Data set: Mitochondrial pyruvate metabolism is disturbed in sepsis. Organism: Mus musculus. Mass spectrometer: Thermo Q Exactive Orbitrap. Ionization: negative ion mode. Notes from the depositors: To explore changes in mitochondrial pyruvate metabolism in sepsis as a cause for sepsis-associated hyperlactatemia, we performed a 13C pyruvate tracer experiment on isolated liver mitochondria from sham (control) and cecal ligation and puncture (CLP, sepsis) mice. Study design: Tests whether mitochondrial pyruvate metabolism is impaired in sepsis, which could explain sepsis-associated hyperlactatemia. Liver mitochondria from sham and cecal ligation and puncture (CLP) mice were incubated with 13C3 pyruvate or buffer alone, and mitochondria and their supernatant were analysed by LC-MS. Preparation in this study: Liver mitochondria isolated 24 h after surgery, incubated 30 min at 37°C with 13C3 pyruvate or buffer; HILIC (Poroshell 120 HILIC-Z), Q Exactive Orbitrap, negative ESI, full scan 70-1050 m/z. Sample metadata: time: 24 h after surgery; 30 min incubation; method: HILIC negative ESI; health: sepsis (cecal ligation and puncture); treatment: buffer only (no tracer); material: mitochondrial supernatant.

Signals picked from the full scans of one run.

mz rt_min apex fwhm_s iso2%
311.196 22.61 3.0e5 56 -
209.165 22.62 8.9e6 23 -
169.050 22.62 3.7e5 4 -
201.077 22.64 9.5e5 28 -
257.186 22.64 4.5e5 42 -
281.222 22.67 3.9e5 66 -
299.160 22.68 3.7e5 24 -
209.129 22.69 6.8e5 20 -
352.156 22.70 1.3e6 50 -
169.050 22.70 3.6e5 3 -
185.129 22.72 1.5e6 20 -
212.137 22.72 9.2e5 24 -
270.080 22.72 4.4e5 13 -
238.071 22.72 3.1e5 17 -
224.165 22.73 6.6e5 36 -
271.056 22.74 7.4e5 13 -
127.113 22.74 3.1e5 25 -
149.061 22.76 3.5e5 24 -
116.928 22.77 1.1e7 12 -
260.149 22.77 7.1e6 17 -
86.061 22.77 4.6e5 47 -
256.191 22.77 3.1e5 62 -
402.248 22.77 3.1e5 17 -
264.123 22.78 1.4e6 20 -
280.112 22.78 5.7e5 17 -
302.159 22.80 1.1e6 26 -
356.206 22.80 8.8e5 27 -
278.115 22.81 1.7e6 19 -
85.029 22.84 2.1e6 89 -
230.175 22.84 1.5e6 24 -
501.281 22.84 5.3e5 12 -
299.196 22.84 3.4e5 40 -
184.106 22.84 3.4e5 16 -
178.087 22.85 1.1e6 21 -
358.058 22.85 6.0e5 17 -
128.080 22.85 4.1e5 22 -
321.128 22.85 3.1e5 13 -
357.237 22.86 3.4e5 31 -
127.076 22.87 4.9e6 28 -
129.092 22.87 1.7e6 47 -
229.107 22.87 3.4e5 34 -
330.154 22.88 8.4e5 20 -
343.258 22.88 8.0e5 18 -
183.102 22.89 3.0e6 16 -
115.076 22.89 2.1e6 24 -
254.103 22.89 1.2e6 33 -
139.113 22.89 6.5e5 15 -
284.185 22.90 3.3e6 18 -
113.061 22.90 2.8e6 22 -
102.932 22.90 3.2e5 127 -
194.155 22.93 3.0e5 62 -
327.263 22.94 2.3e6 18 -
259.137 22.94 1.8e6 20 -
73.029 22.95 4.1e6 3 -
487.265 22.95 3.9e5 14 -
230.130 22.95 3.5e5 16 -
228.129 22.96 3.8e5 11 -
471.270 22.98 8.8e5 12 -
328.047 22.98 8.1e5 16 -
438.197 22.98 5.0e5 11 -
116.928 22.99 1.1e7 6 -
169.087 22.99 2.8e6 17 -
156.139 22.99 2.0e6 17 -
455.275 22.99 1.6e6 14 -
441.296 22.99 1.2e6 13 -
294.131 22.99 1.2e6 12 -
125.097 22.99 9.1e5 24 -
99.009 22.99 9.0e5 32 -
457.291 22.99 5.0e5 15 -
328.267 22.99 4.3e5 18 -
310.237 22.99 4.2e5 18 -
288.144 22.99 3.7e5 66 -
541.313 22.99 3.1e5 17 -
315.227 22.99 2.9e5 21 -
441.259 23.00 6.3e5 11 -
426.267 23.00 4.6e5 10 -
214.133 23.00 4.0e5 15 -
308.116 23.00 3.9e5 13 -
285.181 23.02 1.7e6 33 -
212.123 23.02 4.3e5 10 -
425.264 23.03 1.7e6 11 -
422.202 23.03 1.5e6 13 -
214.136 23.03 4.4e5 15 -
442.299 23.03 3.2e5 12 -
422.301 23.03 3.2e5 7 -
498.317 23.04 6.1e5 11 -
499.302 23.05 3.5e5 25 -
188.093 23.06 2.4e6 35 -
194.082 23.06 5.0e5 153 -
293.222 23.06 3.9e5 18 -
310.125 23.06 3.7e5 26 -
527.333 23.06 3.0e5 16 -
268.227 23.06 3.0e5 5 -
226.137 23.07 1.7e6 9 -
226.136 23.07 8.3e5 11 -
511.339 23.07 6.8e5 21 -
312.144 23.07 4.9e5 119 -
171.122 23.07 3.4e5 33 -
353.242 23.07 3.1e5 17 -
73.029 23.08 6.4e6 9 -
